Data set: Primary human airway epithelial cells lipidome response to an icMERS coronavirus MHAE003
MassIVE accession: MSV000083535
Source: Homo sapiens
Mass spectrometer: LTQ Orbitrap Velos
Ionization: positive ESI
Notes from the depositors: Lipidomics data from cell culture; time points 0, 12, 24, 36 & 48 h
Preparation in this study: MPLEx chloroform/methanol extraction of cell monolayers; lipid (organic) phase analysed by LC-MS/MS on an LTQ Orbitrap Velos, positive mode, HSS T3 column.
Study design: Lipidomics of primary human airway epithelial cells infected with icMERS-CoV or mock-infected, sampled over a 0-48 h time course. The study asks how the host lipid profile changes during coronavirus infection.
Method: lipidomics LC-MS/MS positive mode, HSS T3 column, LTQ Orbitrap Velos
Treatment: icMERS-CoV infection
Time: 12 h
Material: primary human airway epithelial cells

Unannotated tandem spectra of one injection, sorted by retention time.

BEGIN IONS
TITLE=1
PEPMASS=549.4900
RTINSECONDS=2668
265.334 9
437.384 2
491.759 1
493.403 100
494.260 3
513.732 1
530.694 1
531.664 11
532.634 2
541.209 1
END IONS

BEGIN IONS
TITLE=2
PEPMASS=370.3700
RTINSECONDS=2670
142.176 1
195.110 2
283.187 1
325.309 2
329.049 5
334.398 1
338.742 1
343.399 4
353.159 100
354.311 1
END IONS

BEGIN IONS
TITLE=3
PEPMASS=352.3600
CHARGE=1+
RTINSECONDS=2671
85.076 30
97.134 95
111.137 100
114.075 15
139.152 40
165.212 15
222.268 16
227.132 16
241.166 24
242.279 15
269.295 20
283.201 17
289.273 16
311.153 30
324.306 17
336.312 20
END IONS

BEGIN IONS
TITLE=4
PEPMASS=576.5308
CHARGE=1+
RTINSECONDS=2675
309.385 70
352.411 100
353.433 13
422.406 17
463.688 16
488.725 6
516.674 11
517.706 20
518.694 24
519.830 7
520.772 10
531.432 14
540.727 6
543.728 7
544.707 7
557.776 32
558.699 65
559.606 27
END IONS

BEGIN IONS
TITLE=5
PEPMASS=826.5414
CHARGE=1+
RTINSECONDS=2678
184.142 76
490.522 6
562.707 5
641.784 21
648.547 5
685.794 5
713.820 10
714.789 19
739.561 18
741.663 8
750.908 7
752.878 7
754.954 5
767.924 17
768.875 11
784.516 6
792.864 13
808.795 100
END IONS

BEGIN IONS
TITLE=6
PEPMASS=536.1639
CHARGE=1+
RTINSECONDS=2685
109.101 2
123.116 3
140.143 2
149.044 45
167.055 17
221.083 9
223.063 10
225.042 3
239.094 7
281.050 53
299.061 100
326.964 2
341.017 5
344.975 21
359.027 15
415.035 44
494.418 5
503.105 3
END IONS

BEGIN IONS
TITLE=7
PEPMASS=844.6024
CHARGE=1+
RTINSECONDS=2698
227.286 9
255.320 3
481.480 29
482.459 26
483.495 18
484.487 17
657.898 3
659.879 100
660.869 4
661.705 6
690.759 6
703.800 5
724.798 11
730.806 5
784.938 4
809.063 4
810.919 10
826.876 47
END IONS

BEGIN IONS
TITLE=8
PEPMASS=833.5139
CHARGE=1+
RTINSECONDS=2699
283.063 100
284.051 52
285.062 28
355.185 17
356.134 12
549.781 10
550.698 20
551.688 47
571.775 14
572.645 19
573.650 48
591.694 8
648.723 11
746.720 16
748.850 10
773.913 11
815.828 19
816.891 9
END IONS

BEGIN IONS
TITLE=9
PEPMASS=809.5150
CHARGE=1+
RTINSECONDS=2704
115.075 8
146.981 52
184.073 100
185.076 14
207.996 7
227.200 9
255.230 15
283.262 19
326.335 9
453.071 7
519.443 10
541.423 31
557.742 7
604.529 9
626.516 15
645.624 7
665.414 23
724.491 12
END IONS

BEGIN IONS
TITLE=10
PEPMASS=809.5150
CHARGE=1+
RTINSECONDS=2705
184.075 5
256.292 8
284.315 7
481.474 7
483.474 5
501.494 5
549.767 6
626.778 6
677.862 6
697.878 9
724.774 100
725.573 5
733.827 7
749.784 11
750.905 51
791.927 29
792.933 9
800.755 14
END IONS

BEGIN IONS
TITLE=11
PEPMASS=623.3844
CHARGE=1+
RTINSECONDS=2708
399.134 8
455.197 56
511.260 100
567.322 24
623.383 2
END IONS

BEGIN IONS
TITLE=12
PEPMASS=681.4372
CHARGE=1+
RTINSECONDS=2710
255.220 11
569.657 100
587.815 14
592.866 14
593.921 10
617.943 16
621.715 16
623.327 12
624.023 11
624.680 13
625.741 28
637.760 11
645.845 15
662.839 27
663.717 67
664.737 32
669.877 11
673.284 15
END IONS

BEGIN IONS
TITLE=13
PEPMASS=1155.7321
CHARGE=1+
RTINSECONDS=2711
589.236 20
664.446 23
703.189 27
791.727 46
814.374 36
827.653 22
849.816 22
853.753 48
871.609 32
938.813 69
952.057 31
1026.093 31
1032.963 24
1039.941 20
1043.238 30
1068.977 33
1126.576 33
1138.114 100
END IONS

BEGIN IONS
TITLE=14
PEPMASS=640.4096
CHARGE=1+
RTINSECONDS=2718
510.607 7
550.806 13
559.738 8
564.930 9
568.800 12
577.728 12
580.682 7
582.766 17
583.640 18
584.570 19
596.778 10
604.667 7
605.466 9
621.783 10
622.704 100
623.624 97
624.593 7
631.614 8
END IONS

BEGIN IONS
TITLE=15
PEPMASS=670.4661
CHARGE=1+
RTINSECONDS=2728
251.152 2
411.422 2
413.440 10
501.461 2
515.495 4
517.519 3
519.477 12
533.491 9
607.554 10
624.627 3
625.587 100
626.274 4
652.806 2
END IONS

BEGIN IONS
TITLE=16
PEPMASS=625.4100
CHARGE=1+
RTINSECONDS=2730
201.116 5
215.135 2
231.122 2
249.129 2
251.181 10
341.226 7
393.402 2
411.489 8
503.543 8
512.466 2
513.462 2
515.485 31
517.495 38
533.499 40
568.552 6
569.485 24
607.557 100
608.456 3
END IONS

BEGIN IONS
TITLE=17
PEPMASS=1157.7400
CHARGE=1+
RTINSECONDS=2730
99.044 2
111.044 3
128.869 1
133.085 3
155.069 2
227.200 100
228.203 27
255.231 8
256.234 2
283.262 97
284.266 43
305.205 1
317.865 1
399.269 1
400.766 1
880.024 1
1006.372 1
1114.832 2
END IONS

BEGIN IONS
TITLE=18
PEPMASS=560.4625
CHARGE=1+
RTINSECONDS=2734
138.168 10
251.298 17
374.452 3
389.651 7
444.672 4
448.519 100
449.521 6
476.569 8
487.583 5
497.353 3
501.658 15
503.688 9
504.809 4
515.722 4
524.523 3
541.742 12
542.669 44
543.602 13
END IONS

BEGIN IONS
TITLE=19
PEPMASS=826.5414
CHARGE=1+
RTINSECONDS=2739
184.088 47
544.254 6
641.740 23
642.710 11
681.784 7
698.114 6
712.730 6
724.747 17
725.804 7
739.713 16
741.698 23
763.750 7
766.780 16
767.728 34
768.839 12
792.768 19
808.834 100
809.633 10
END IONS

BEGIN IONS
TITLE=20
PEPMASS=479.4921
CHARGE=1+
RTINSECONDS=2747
123.121 2
137.087 1
140.180 100
195.207 2
269.285 1
367.140 2
403.721 2
406.488 3
415.653 1
419.484 7
420.483 2
423.480 22
434.517 14
447.702 2
449.090 1
449.711 1
END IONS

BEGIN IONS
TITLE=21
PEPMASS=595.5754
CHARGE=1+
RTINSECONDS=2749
457.801 6
465.509 5
497.577 7
502.285 5
511.506 6
521.590 10
532.715 6
535.529 13
536.947 6
537.725 19
539.605 54
542.861 8
548.984 5
559.733 9
563.732 6
577.537 100
578.622 29
587.101 9
END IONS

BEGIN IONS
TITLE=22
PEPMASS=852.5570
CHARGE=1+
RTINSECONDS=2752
287.251 100
565.904 37
597.438 27
598.780 23
673.888 24
691.225 39
741.053 37
765.025 26
765.833 23
792.951 56
793.893 56
794.840 57
808.951 25
816.998 22
818.830 23
823.458 28
834.931 78
843.492 28
END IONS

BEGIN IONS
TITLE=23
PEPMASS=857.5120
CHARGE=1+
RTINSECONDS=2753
265.141 2
283.165 100
575.696 41
576.622 1
597.695 58
603.549 1
615.705 9
621.518 2
839.550 1
END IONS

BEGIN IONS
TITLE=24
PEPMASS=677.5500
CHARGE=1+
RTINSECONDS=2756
125.000 2
184.073 100
185.077 28
186.077 13
END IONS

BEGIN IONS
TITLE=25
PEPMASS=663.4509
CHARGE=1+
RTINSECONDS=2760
95.086 1
104.107 1
109.101 1
124.999 3
184.073 89
185.076 9
205.122 11
291.114 1
345.122 2
347.176 4
383.140 6
401.186 11
439.202 37
495.265 100
551.260 6
551.334 32
607.395 7
END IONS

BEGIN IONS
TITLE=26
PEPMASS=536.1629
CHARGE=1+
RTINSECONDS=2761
123.117 2
140.143 5
149.044 46
167.055 19
221.084 9
223.063 9
225.043 4
239.094 6
281.051 52
299.061 100
326.965 3
341.017 7
344.975 22
355.069 2
359.028 16
415.035 46
479.233 6
503.105 2
END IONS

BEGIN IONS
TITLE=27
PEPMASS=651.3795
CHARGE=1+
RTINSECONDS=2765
103.054 1
121.064 20
149.096 100
177.090 13
184.073 1
307.108 6
326.341 1
363.171 27
419.233 6
END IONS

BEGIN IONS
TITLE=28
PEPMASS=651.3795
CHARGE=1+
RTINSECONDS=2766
149.175 5
177.211 11
363.327 14
384.436 1
419.404 53
420.213 2
445.410 11
475.480 48
529.519 4
539.532 2
594.076 2
595.517 100
596.316 3
632.733 1
633.672 3
END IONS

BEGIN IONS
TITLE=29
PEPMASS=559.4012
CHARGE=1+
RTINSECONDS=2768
191.183 2
275.333 2
419.504 4
431.662 3
485.540 3
498.769 3
500.840 2
502.565 36
503.346 30
505.016 3
512.508 2
513.717 5
514.552 11
523.505 10
540.772 21
541.654 100
542.571 17
550.343 3
END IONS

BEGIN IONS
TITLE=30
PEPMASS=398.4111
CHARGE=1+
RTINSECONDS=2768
97.101 7
102.091 13
109.101 4
268.300 4
272.291 4
282.315 4
285.161 12
286.164 21
298.308 4
300.325 20
338.343 9
341.223 16
342.227 87
350.377 12
352.312 4
352.357 7
368.388 100
380.388 93
END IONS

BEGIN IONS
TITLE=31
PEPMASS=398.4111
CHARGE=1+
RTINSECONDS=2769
199.227 2
299.335 6
301.222 2
315.266 1
339.880 1
340.694 4
341.396 24
342.408 100
343.361 6
351.682 3
362.692 2
369.428 3
370.366 3
END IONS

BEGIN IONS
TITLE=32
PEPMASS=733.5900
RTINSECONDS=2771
184.226 100
341.675 5
548.747 10
591.858 6
592.791 25
621.717 5
635.748 4
646.741 3
657.777 3
673.835 3
675.745 23
676.600 3
678.748 6
698.104 4
698.828 3
715.034 5
715.840 16
716.798 16
END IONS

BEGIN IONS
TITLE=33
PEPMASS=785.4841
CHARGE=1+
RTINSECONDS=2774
184.101 18
419.368 3
475.521 6
600.747 14
615.623 10
616.744 2
643.764 2
644.770 10
658.997 2
671.540 100
672.676 4
700.539 5
725.659 3
726.887 5
727.718 7
729.704 6
766.934 2
767.858 8
END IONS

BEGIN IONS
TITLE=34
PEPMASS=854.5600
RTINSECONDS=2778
287.159 35
288.108 14
549.714 100
550.797 4
598.585 2
612.779 3
641.810 2
669.848 11
676.363 2
698.890 3
700.018 2
741.871 2
742.865 5
780.749 2
795.755 4
836.821 14
837.871 14
845.539 4
END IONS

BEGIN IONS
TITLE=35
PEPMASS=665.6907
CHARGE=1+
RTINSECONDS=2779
471.492 4
541.694 14
552.550 6
553.586 12
591.624 5
602.598 3
605.724 8
607.620 11
608.638 23
609.578 100
610.333 6
629.691 3
630.895 11
647.794 36
648.765 18
649.792 3
650.849 3
654.790 7
END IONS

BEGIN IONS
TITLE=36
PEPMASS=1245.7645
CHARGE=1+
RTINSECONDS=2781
616.639 49
694.834 35
717.670 32
840.237 34
897.820 69
955.270 44
981.257 28
989.968 41
1043.162 25
1088.111 100
1116.315 36
1118.159 31
1125.788 42
1145.534 36
1160.997 42
1202.226 50
1228.422 27
1230.785 69
END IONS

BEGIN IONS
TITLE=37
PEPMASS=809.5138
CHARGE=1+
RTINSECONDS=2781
115.839 5
146.981 23
184.073 100
185.077 15
196.969 5
201.033 5
230.866 6
311.935 5
350.080 7
418.388 5
541.420 13
604.538 7
626.517 11
638.460 6
655.973 6
665.419 8
684.041 5
724.478 10
END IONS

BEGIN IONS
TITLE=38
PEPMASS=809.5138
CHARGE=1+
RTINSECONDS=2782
616.572 8
626.955 14
667.991 12
668.833 43
678.908 11
696.997 9
697.895 20
698.869 24
711.057 11
722.892 8
724.804 93
733.879 11
749.764 10
750.781 100
751.734 29
766.910 9
777.967 9
791.896 40
END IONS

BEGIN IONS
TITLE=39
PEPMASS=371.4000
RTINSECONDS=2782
116.968 19
118.983 2
159.014 3
171.112 3
184.856 1
192.897 2
195.036 100
252.954 1
268.949 7
285.009 2
301.326 2
310.996 7
329.006 5
353.041 3
END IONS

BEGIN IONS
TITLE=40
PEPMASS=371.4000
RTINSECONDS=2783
128.980 8
147.192 15
195.104 27
203.233 13
227.278 13
241.298 11
245.221 8
259.241 35
287.312 5
295.126 18
311.125 14
314.336 4
315.374 20
329.097 100
330.095 8
339.420 5
353.208 59
355.185 76
END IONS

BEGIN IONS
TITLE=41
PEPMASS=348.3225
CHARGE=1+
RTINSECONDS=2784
107.049 2
123.118 4
154.120 5
184.071 3
278.273 3
290.707 2
316.301 4
330.315 12
348.325 100
END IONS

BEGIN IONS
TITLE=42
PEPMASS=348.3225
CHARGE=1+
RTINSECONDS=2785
109.034 15
133.157 11
137.825 11
163.060 24
166.150 26
180.981 16
213.968 23
222.260 15
229.180 16
235.289 37
236.281 30
243.268 16
288.332 20
303.281 26
307.348 18
313.302 69
320.386 19
331.352 100
END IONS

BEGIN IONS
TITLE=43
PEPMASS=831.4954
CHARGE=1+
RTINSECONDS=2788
203.124 1
265.149 3
283.174 100
415.354 1
549.718 33
571.681 59
575.427 3
589.759 6
595.546 1
646.834 1
813.661 4
END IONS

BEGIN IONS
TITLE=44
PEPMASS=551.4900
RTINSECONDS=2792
135.160 7
267.265 25
311.359 11
435.522 6
475.759 5
477.690 20
491.683 58
494.591 8
495.456 97
496.336 7
503.750 5
505.574 5
506.785 8
515.698 11
519.693 6
532.729 44
533.686 100
534.591 29
END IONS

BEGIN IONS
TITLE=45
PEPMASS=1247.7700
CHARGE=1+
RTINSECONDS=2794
637.056 42
653.672 30
696.778 76
790.933 36
863.813 30
881.925 100
882.846 57
899.752 39
914.052 40
920.948 48
934.692 33
957.298 46
1017.993 48
1027.371 37
1172.147 83
1188.233 46
1214.981 34
1230.417 94
END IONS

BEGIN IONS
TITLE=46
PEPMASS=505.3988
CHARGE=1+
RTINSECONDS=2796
179.058 2
193.117 4
283.242 2
291.305 2
351.429 3
393.441 3
432.896 2
445.535 8
447.531 3
448.415 25
449.424 100
463.775 3
464.549 3
473.570 5
486.575 3
487.594 94
488.499 5
497.052 3
END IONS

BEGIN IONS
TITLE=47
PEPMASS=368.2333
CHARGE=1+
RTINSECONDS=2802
255.270 6
256.220 3
256.914 1
271.212 1
297.324 1
311.369 31
312.340 77
313.108 4
353.411 100
END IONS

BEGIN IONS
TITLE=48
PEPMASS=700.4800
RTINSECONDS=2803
146.981 100
184.073 19
185.077 2
211.205 2
413.205 6
450.297 2
472.279 2
495.440 48
516.469 2
517.421 84
640.456 2
641.414 76
700.487 50
END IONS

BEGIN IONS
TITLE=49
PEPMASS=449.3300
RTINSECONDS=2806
85.107 36
123.164 100
141.180 92
142.161 70
181.230 23
193.126 25
290.268 55
291.294 48
307.269 41
308.344 67
333.385 23
351.401 21
361.656 21
392.471 25
407.651 58
430.776 63
432.448 59
433.412 51
END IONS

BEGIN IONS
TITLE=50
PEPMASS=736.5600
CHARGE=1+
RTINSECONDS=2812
109.101 4
121.101 4
125.000 4
184.073 100
185.076 17
186.077 7
340.422 4
342.225 3
382.784 4
409.970 4
461.523 4
502.267 5
537.810 3
550.493 4
551.492 22
610.389 3
629.096 3
634.225 4
END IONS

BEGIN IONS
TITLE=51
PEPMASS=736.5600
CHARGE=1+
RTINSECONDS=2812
184.154 5
390.412 6
549.667 17
550.683 19
551.702 100
552.693 3
595.707 4
623.472 2
624.809 2
660.803 2
677.515 4
678.777 29
690.797 2
693.271 9
717.917 2
718.809 11
719.838 3
728.105 1
END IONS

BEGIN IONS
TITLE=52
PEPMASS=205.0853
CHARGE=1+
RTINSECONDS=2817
97.134 2
106.900 3
134.089 7
145.128 11
147.139 3
149.190 100
159.180 9
163.183 31
164.114 37
187.235 32
188.147 18
END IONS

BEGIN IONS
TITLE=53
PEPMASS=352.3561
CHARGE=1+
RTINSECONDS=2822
111.132 9
114.122 13
128.091 33
142.153 47
153.120 6
156.179 43
227.223 5
240.304 100
295.693 6
334.405 50
335.372 23
END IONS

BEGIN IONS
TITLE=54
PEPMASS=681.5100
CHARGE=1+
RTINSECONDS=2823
124.999 2
184.073 100
185.077 37
186.077 33
187.081 4
END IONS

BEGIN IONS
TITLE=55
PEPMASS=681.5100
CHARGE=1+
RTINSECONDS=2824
184.148 100
185.159 47
186.167 35
187.163 4
453.703 2
469.519 2
557.683 1
593.850 2
607.698 1
618.732 2
621.577 2
623.821 2
625.589 3
636.887 2
645.834 1
663.168 3
663.879 8
664.758 3
END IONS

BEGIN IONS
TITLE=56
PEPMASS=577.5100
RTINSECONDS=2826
319.368 52
352.435 90
503.751 23
504.712 64
520.709 22
521.617 29
558.703 25
559.728 100
560.751 18
561.756 42
END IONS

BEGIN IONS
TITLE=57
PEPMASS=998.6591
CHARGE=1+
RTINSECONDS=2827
283.354 4
494.699 13
495.898 4
512.672 100
641.678 4
674.617 20
700.785 3
836.798 40
853.942 3
855.627 4
879.772 12
880.843 3
886.121 2
886.950 4
963.953 2
980.818 9
982.287 3
989.288 4
END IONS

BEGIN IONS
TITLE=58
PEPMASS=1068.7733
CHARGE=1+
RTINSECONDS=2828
95.085 2
99.044 3
109.101 1
111.044 3
133.086 2
155.070 2
227.200 94
255.231 56
283.263 100
END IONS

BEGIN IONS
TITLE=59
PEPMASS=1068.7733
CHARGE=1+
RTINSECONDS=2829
227.269 100
255.311 98
256.181 4
359.407 4
387.449 3
415.421 7
525.485 3
531.576 4
543.637 3
575.706 3
587.712 5
619.501 3
631.675 3
769.833 3
813.829 3
825.840 3
1050.455 4
1051.965 46
END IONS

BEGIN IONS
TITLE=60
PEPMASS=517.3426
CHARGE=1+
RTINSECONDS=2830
121.147 1
149.160 1
248.229 1
331.410 1
363.365 3
405.442 8
419.416 11
457.441 2
459.534 4
461.439 53
462.345 2
475.461 100
481.654 2
486.680 2
498.656 5
499.611 30
500.451 4
END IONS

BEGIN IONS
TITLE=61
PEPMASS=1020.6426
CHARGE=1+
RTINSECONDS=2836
858.909 100
859.878 19
END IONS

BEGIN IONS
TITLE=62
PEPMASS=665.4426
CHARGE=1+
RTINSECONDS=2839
184.218 5
347.430 12
493.699 5
540.677 6
541.670 7
552.510 7
553.668 6
605.051 5
605.800 6
607.021 10
607.639 100
608.666 57
609.645 100
620.150 4
630.721 4
646.837 17
647.793 35
648.784 5
END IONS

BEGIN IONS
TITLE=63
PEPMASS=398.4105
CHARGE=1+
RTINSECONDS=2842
97.065 5
97.101 6
112.076 4
216.232 4
282.315 87
284.331 16
286.316 3
298.348 5
300.325 12
310.309 5
324.360 10
338.340 5
338.377 4
350.377 8
354.373 18
356.391 5
368.388 60
380.387 100
END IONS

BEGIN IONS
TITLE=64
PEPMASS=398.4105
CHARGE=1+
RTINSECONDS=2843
113.902 43
127.047 25
128.113 52
147.116 40
198.986 28
325.309 36
336.672 28
352.665 100
355.219 43
362.363 44
END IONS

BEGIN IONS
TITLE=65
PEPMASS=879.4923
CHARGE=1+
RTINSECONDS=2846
269.145 2
287.087 100
287.690 14
305.088 1
461.550 2
597.521 2
599.659 1
615.762 3
623.565 4
637.823 1
717.778 1
819.959 1
861.780 8
862.803 1
END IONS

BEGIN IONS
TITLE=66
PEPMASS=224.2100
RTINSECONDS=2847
113.987 2
125.153 16
125.854 2
138.182 100
140.121 1
164.191 10
165.179 3
END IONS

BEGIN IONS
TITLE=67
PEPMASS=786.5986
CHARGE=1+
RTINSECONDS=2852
184.160 100
185.161 4
520.720 3
521.648 2
522.559 4
600.812 2
601.714 19
645.782 11
672.984 3
699.782 2
701.778 49
726.821 2
727.727 5
728.837 6
730.714 2
743.711 2
767.880 3
768.836 13
END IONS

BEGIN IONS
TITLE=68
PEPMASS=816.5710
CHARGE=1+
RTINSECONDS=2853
184.229 9
461.660 3
631.786 100
632.631 4
675.824 5
697.678 2
700.854 6
704.930 3
711.977 3
729.665 5
753.545 3
756.934 3
757.864 4
758.675 3
773.712 4
782.860 9
798.857 36
799.862 16
END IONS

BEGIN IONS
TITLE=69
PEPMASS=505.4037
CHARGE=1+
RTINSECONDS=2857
137.182 9
179.215 10
221.251 11
283.354 10
393.473 16
419.673 12
429.512 10
431.682 29
441.292 9
445.680 60
449.511 100
459.654 40
460.654 16
473.670 11
475.662 15
477.680 9
488.596 57
497.144 25
END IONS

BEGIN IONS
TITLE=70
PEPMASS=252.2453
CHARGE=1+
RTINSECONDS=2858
123.140 1
155.204 100
155.828 12
177.216 2
181.857 4
192.196 13
195.900 26
206.206 3
210.228 26
210.978 2
224.187 3
233.238 9
235.298 26
END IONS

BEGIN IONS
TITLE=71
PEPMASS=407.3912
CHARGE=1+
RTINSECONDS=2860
95.121 15
127.078 12
137.167 34
141.152 11
151.195 38
155.175 20
169.165 38
183.206 42
193.243 30
197.240 63
207.226 32
211.226 54
221.260 34
225.284 81
253.313 88
267.326 100
268.086 13
295.348 76
END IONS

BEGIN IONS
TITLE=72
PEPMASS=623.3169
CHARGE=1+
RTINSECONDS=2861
322.176 25
323.357 3
361.361 2
511.475 10
563.032 2
563.766 5
564.647 2
565.692 5
566.692 4
567.535 100
568.390 4
577.829 4
578.888 3
591.796 2
604.199 3
605.037 19
605.876 32
606.498 82
END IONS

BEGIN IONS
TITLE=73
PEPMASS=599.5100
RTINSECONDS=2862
177.190 8
185.179 6
199.216 5
269.286 13
287.299 6
311.360 8
313.372 100
314.274 8
339.402 5
341.351 5
367.403 6
384.443 6
468.685 5
487.549 6
525.630 5
543.542 43
580.789 59
581.706 64
END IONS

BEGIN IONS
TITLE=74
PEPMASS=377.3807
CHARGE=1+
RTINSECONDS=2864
83.118 9
85.117 16
95.108 20
97.123 32
109.122 35
111.127 26
113.082 9
121.109 21
123.154 58
125.141 29
139.069 12
149.197 31
163.172 14
167.186 100
177.224 28
181.216 13
233.291 22
303.352 14
END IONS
